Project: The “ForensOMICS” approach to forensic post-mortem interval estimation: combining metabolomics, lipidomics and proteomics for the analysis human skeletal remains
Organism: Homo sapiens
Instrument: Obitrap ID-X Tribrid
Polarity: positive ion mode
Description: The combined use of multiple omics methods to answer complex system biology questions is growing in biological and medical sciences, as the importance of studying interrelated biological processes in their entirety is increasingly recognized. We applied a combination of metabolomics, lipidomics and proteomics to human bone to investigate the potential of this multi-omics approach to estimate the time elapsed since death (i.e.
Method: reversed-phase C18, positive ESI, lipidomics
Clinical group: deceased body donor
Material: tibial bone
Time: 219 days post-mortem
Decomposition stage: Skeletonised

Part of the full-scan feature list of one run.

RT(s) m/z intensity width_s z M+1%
138 631.4513 3.0e5 3 - -
138 953.6514 2.3e5 5 2 109
138 620.2094 2.1e5 6 - -
138 587.4253 1.9e5 5 2 81
139 642.1135 3.5e5 5 - -
140 598.0868 5.4e5 7 3 78
140 565.4122 2.2e5 3 - -
140 502.3179 9.4e5 5 1 31
140 789.6142 8.6e5 7 - -
140 612.7623 5.0e5 9 - -
140 793.5663 4.2e5 3 - -
140 1169.8552 4.0e5 9 - -
140 888.6130 3.6e5 7 - -
140 529.4165 3.5e5 5 - -
140 446.1224 3.2e5 5 - -
140 663.4626 3.1e5 9 - -
140 1043.1568 2.5e5 5 2 108
140 968.1692 2.5e5 5 - -
140 480.1587 2.5e5 5 - -
140 704.5448 2.3e5 10 - -
140 752.5172 2.3e5 8 - -
140 649.4512 2.1e5 10 - -
140 543.3990 2.0e5 7 - -
140 376.3225 2.0e5 8 - -
141 371.1029 5.3e5 6 1 30
141 583.4114 8.0e5 7 - -
141 445.1215 5.4e5 6 - -
141 597.7525 4.7e5 10 - -
141 583.7458 3.7e5 9 - -
141 507.2726 3.2e5 4 - -
141 353.3175 2.7e5 6 - -
141 511.1881 2.6e5 4 - -
143 553.7265 1.0e6 6 3 112
143 800.5621 9.9e5 6 - -
143 568.4019 9.5e5 7 3 101
143 466.4117 9.3e5 6 - -
143 496.3416 9.2e5 5 1 34
143 754.4751 8.8e5 5 1 44
143 865.5974 8.4e5 5 2 88
143 510.1879 7.7e5 6 - -
